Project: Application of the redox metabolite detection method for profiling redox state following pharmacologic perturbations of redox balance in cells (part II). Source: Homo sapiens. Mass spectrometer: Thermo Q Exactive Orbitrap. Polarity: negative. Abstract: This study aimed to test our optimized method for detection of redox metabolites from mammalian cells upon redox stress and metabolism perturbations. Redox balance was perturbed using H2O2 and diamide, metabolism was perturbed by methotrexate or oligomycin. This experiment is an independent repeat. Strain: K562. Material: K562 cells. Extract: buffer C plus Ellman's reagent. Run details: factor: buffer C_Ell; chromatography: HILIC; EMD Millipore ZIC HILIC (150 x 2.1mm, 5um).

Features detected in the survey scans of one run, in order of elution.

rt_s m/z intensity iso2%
647 312.978 1.4e5 -
647 852.115 1.4e5 -
647 194.954 1.3e5 -
647 155.000 1.3e5 -
647 274.981 1.1e5 -
647 366.069 1.0e5 -
647 189.004 9.8e4 -
647 459.906 9.5e4 -
647 429.021 8.8e4 -
647 335.064 8.2e4 -
647 335.990 8.1e4 -
647 131.046 7.7e4 -
647 379.030 7.6e4 -
647 380.946 7.2e4 -
647 317.033 6.4e4 -
647 693.930 5.9e4 -
647 261.150 5.7e4 -
649 532.843 3.4e5 -
649 330.880 8.1e4 -
650 91.022 9.9e5 -
650 266.968 8.0e5 -
650 334.880 5.8e5 6
650 359.120 5.3e5 -
650 133.020 3.0e5 -
650 96.960 2.7e5 -
650 174.017 2.5e5 -
650 285.019 2.2e5 -
650 336.888 2.0e5 -
650 412.871 2.0e5 -
650 238.012 1.7e5 -
650 377.016 1.7e5 -
650 304.992 1.5e5 -
650 574.938 1.5e5 -
650 382.551 1.4e5 -
650 323.063 1.3e5 -
650 199.001 1.3e5 -
650 119.017 1.2e5 -
650 330.871 1.2e5 -
650 361.019 1.2e5 -
650 225.062 1.1e5 -
650 345.023 1.0e5 -
650 395.028 1.0e5 -
650 168.013 1.0e5 -
650 223.029 9.7e4 -
650 226.012 9.7e4 -
650 428.847 9.5e4 -
650 290.982 9.3e4 -
650 652.803 8.6e4 -
650 437.178 8.5e4 -
650 744.089 8.5e4 -
650 275.041 8.5e4 -
650 374.997 8.4e4 -
650 496.933 8.1e4 -
650 314.981 7.7e4 -
650 326.188 7.1e4 -
650 418.975 6.8e4 -
650 318.016 6.6e4 -
650 135.945 6.5e4 -
650 596.918 6.5e4 -
650 408.993 6.1e4 -
650 300.979 6.0e4 -
650 554.825 5.7e4 -
650 410.955 5.6e4 -
650 394.032 5.5e4 -
651 285.997 2.5e5 -
651 365.054 1.7e5 -
651 519.053 1.5e5 -
651 482.987 9.1e4 -
651 396.084 7.5e4 -
652 177.004 7.2e5 -
652 299.015 6.7e5 -
652 125.025 5.6e5 -
652 115.077 5.2e5 -
652 179.065 4.5e5 -
652 307.008 4.3e5 -
652 179.048 4.3e5 -
652 201.038 4.0e5 -
652 395.065 3.6e5 -
652 311.169 3.5e5 -
652 141.020 3.3e5 -
652 179.063 3.1e5 -
652 236.903 2.7e5 -
652 397.080 2.5e5 -
652 213.982 2.5e5 -
652 159.030 2.3e5 -
652 476.959 2.3e5 -
652 339.201 2.2e5 -
652 101.061 2.1e5 -
652 193.036 1.9e5 -
652 454.977 1.8e5 -
652 314.993 1.8e5 -
652 370.979 1.7e5 -
652 395.969 1.6e5 -
652 235.014 1.5e5 -
652 378.982 1.4e5 -
652 106.023 1.3e5 -
652 93.035 1.2e5 -
652 264.952 1.2e5 -
652 379.070 1.1e5 -
652 398.956 1.1e5 -
652 297.153 1.0e5 -
652 385.063 1.0e5 -
652 396.961 8.9e4 -
652 118.999 8.9e4 -
652 95.980 8.8e4 -
652 236.041 8.5e4 -
652 166.044 8.4e4 -
652 435.055 8.0e4 -
652 263.039 8.0e4 -
652 179.120 7.8e4 -
652 296.983 7.6e4 -
652 396.993 7.2e4 -
652 371.539 6.9e4 -
652 417.008 6.7e4 -
652 484.988 6.0e4 -
652 239.077 5.9e4 -
652 494.976 5.7e4 -
652 367.106 5.5e4 -
653 273.002 6.3e5 -
653 254.914 5.8e5 -
653 549.063 1.3e5 -
653 321.064 1.3e5 -
654 325.185 2.8e5 -
654 421.228 2.6e5 -
654 312.464 2.5e5 -
654 270.986 1.6e5 -
654 112.988 1.4e5 -
654 342.523 1.3e5 -
654 137.987 1.3e5 -
654 394.068 1.1e5 -
654 254.698 9.8e4 -
654 395.131 6.3e4 -
654 278.052 6.2e4 -
654 185.155 5.7e4 -
654 321.048 5.7e4 -
655 625.949 5.5e5 -
655 351.058 1.1e5 -
656 143.108 8.5e5 -
656 723.916 3.5e5 22
656 170.997 2.6e5 -
656 367.053 2.5e5 -
656 417.021 2.1e5 -
656 708.026 2.0e5 -
656 739.894 1.3e5 -
656 365.037 1.2e5 -
656 306.986 1.0e5 -
656 565.962 9.7e4 -
656 383.048 9.0e4 -
656 837.873 8.3e4 -
656 124.040 7.5e4 -
656 309.047 6.6e4 -
656 647.930 6.3e4 -
656 158.921 6.1e4 -
656 230.997 5.7e4 -
656 437.035 5.5e4 -
658 261.008 9.0e5 6
658 535.038 5.9e5 -
658 625.938 5.6e5 22
658 173.009 4.4e5 -
658 603.967 4.1e5 -
658 346.056 2.5e5 -
658 182.997 2.1e5 -
658 497.056 2.1e5 -
658 226.996 1.0e5 -
658 576.952 9.4e4 -
658 203.068 9.3e4 -
658 573.951 7.9e4 -
658 547.222 7.8e4 -
658 149.009 7.3e4 -
658 135.045 7.3e4 -
658 100.040 7.0e4 -
658 394.902 6.2e4 -
659 641.915 2.2e5 -
660 516.973 6.3e5 -
660 264.474 5.1e5 -
660 90.971 4.3e5 -
660 543.935 4.3e5 -
660 545.969 2.6e5 25
660 87.045 2.2e5 -
660 392.904 1.9e5 -
660 271.464 1.8e5 -
660 152.927 1.5e5 -
660 629.251 1.3e5 -
660 469.030 1.1e5 -
660 558.913 9.3e4 -
660 126.499 9.2e4 -
660 172.002 6.5e4 -
660 335.158 5.9e4 -
660 405.000 5.8e4 -
662 506.020 2.9e5 -
662 561.948 1.9e5 -
662 524.963 1.5e5 -
662 565.085 1.1e5 -
663 134.047 6.0e5 -
663 135.024 2.8e5 -
663 519.191 1.6e5 -
663 252.491 1.3e5 -
663 549.939 8.9e4 -
663 416.040 6.4e4 -
664 533.206 1.2e5 -
664 272.000 8.0e4 -
665 456.994 2.4e5 -
665 565.003 2.1e5 -
665 546.503 2.1e5 -
665 565.096 1.9e5 -
665 536.959 1.7e5 -
665 184.002 1.1e5 -
665 155.000 1.0e5 -
665 522.042 9.6e4 -
665 169.124 7.4e4 -
665 595.493 5.6e4 -
665 74.994 5.6e4 -
666 415.037 3.4e5 -
667 152.987 4.6e5 -
667 438.983 3.5e5 -
667 320.047 1.3e5 -
667 273.025 1.1e5 -
667 735.995 1.0e5 -
667 453.021 9.1e4 -
667 111.020 9.0e4 -
667 440.998 8.3e4 -
667 323.029 6.5e4 -
667 554.493 6.2e4 -
667 264.976 5.5e4 -
668 308.979 2.1e5 -
668 304.982 1.8e5 -
668 686.014 6.0e4 -
668 437.019 5.5e4 -
669 289.116 5.5e5 -
669 135.035 2.7e5 -
669 587.031 2.7e5 -
669 782.989 1.2e5 -
669 207.025 8.3e4 -
669 387.093 6.9e4 -
671 121.030 8.9e5 -
671 685.011 3.1e5 -
671 536.069 3.0e5 -
671 228.997 2.2e5 -
671 326.974 2.1e5 -
671 189.052 1.6e5 -
671 328.938 1.3e5 -
671 157.012 1.1e5 -
671 135.038 1.1e5 -
671 745.903 7.0e4 -
671 104.035 6.9e4 -
673 135.036 1.9e5 -
673 527.066 1.8e5 -
673 178.051 1.8e5 -
673 362.051 1.4e5 -
673 197.977 1.1e5 -
673 332.063 1.1e5 -
673 177.092 9.2e4 -
673 155.000 9.0e4 -
673 249.150 6.4e4 -
675 426.956 3.7e5 -
676 742.072 1.9e5 -
676 346.948 7.5e4 -
677 349.055 2.3e5 -
678 467.045 7.0e5 4
678 766.024 1.1e5 -
678 788.005 1.1e5 -
678 368.009 7.6e4 -
678 579.075 6.1e4 -
678 451.050 5.5e4 -
679 685.115 1.0e5 -
680 285.073 8.3e5 -
680 401.062 6.9e5 -
680 519.053 4.7e5 -
680 362.998 4.6e5 -
680 563.115 3.7e5 -
680 378.982 2.5e5 -
680 476.959 1.7e5 -
680 523.058 1.5e5 14
680 199.001 1.3e5 -
680 489.027 1.1e5 -
680 459.066 1.1e5 -
680 415.006 9.6e4 -
680 574.938 7.5e4 -
680 309.507 6.8e4 -
680 175.036 5.8e4 -
680 160.962 5.7e4 -
680 639.014 5.6e4 -
680 545.040 5.5e4 -
681 373.101 2.1e5 -
682 143.108 7.1e5 -
682 154.975 5.2e5 -
682 111.009 3.0e5 -
682 340.969 6.8e4 -
682 347.003 6.2e4 -
682 325.066 5.9e4 -
682 463.014 5.5e4 -
683 489.077 2.4e5 -
683 445.016 2.3e5 -
683 447.063 8.7e4 -
684 241.012 5.5e5 -
684 372.004 2.8e5 -
684 400.994 1.3e5 -
684 338.989 1.0e5 -
684 580.026 6.7e4 -
684 185.155 6.3e4 -
685 275.089 3.4e5 -
685 368.060 1.6e5 -
686 370.980 2.0e5 -
686 241.060 1.6e5 -
686 282.963 1.2e5 -
686 201.136 8.4e4 -
686 361.019 7.7e4 -
686 142.999 7.1e4 -
688 371.539 4.5e5 -
689 744.088 4.8e5 -
689 275.018 2.3e5 -
689 219.563 2.2e5 -
689 197.977 1.5e5 -
689 295.885 1.3e5 -
689 372.041 9.6e4 -
689 297.883 8.4e4 -
689 348.956 7.4e4 -
691 440.133 3.5e5 -
691 402.012 3.0e5 -
691 353.009 2.5e5 -
691 152.989 2.5e5 -
691 304.945 8.7e4 -
691 206.031 8.6e4 -
691 254.914 8.0e4 -
691 289.068 5.8e4 -
691 446.933 5.6e4 -
693 295.031 6.6e4 -
693 334.880 6.5e4 -
693 402.923 6.3e4 -
694 395.024 9.5e4 -
695 91.022 9.1e5 -
695 643.120 1.9e5 13
695 412.883 1.0e5 -
695 321.056 1.0e5 -
695 192.920 6.7e4 -
695 365.976 6.2e4 -
695 578.961 6.1e4 -
697 149.009 2.8e5 -
697 118.952 1.8e5 -
697 198.918 1.5e5 -
697 434.865 1.1e5 -
697 135.036 6.5e4 -
697 532.843 5.6e4 -
699 260.893 6.0e4 -
700 143.108 6.6e5 -
700 216.929 4.9e5 -
700 314.906 3.4e5 -
700 152.989 3.0e5 -
700 146.046 2.6e5 -
700 336.888 1.8e5 -
700 338.067 1.1e5 -
700 158.944 1.1e5 -
700 190.036 1.1e5 -
700 220.900 1.0e5 -
700 224.916 9.1e4 -
700 136.962 6.7e4 -
700 308.058 6.7e4 -
702 147.030 6.8e5 -
702 205.036 1.5e5 -
702 174.947 1.2e5 -
702 112.988 9.2e4 -
702 385.063 9.1e4 -
702 197.999 5.7e4 -
702 317.946 5.7e4 -
702 762.100 5.6e4 -
704 199.970 6.3e5 -
704 168.982 2.6e5 -
704 294.984 6.1e4 -
705 465.983 2.0e5 -
705 380.544 1.0e5 -
706 78.959 8.8e5 -
706 374.998 3.0e5 7
706 367.053 2.3e5 -
706 562.949 9.3e4 -
706 244.953 7.6e4 -
706 279.036 6.5e4 -
706 156.943 6.0e4 -
706 384.912 5.8e4 -
707 377.014 2.3e5 -
707 359.003 1.8e5 -
707 334.958 1.7e5 -
707 236.024 1.3e5 -
708 633.130 3.1e5 11
708 343.008 1.3e5 -
708 709.126 9.3e4 -
708 219.969 7.9e4 -
708 306.066 7.2e4 -
708 655.112 6.8e4 -
710 88.988 9.2e5 -
710 305.069 7.7e5 -
710 731.108 1.2e5 -
710 313.004 1.2e5 -
710 452.083 9.7e4 -
710 143.035 5.7e4 -
710 667.067 5.5e4 59
712 409.100 5.7e4 -
713 588.077 9.8e5 5
713 179.020 2.6e5 -
713 152.989 2.6e5 -
713 197.978 2.0e5 -
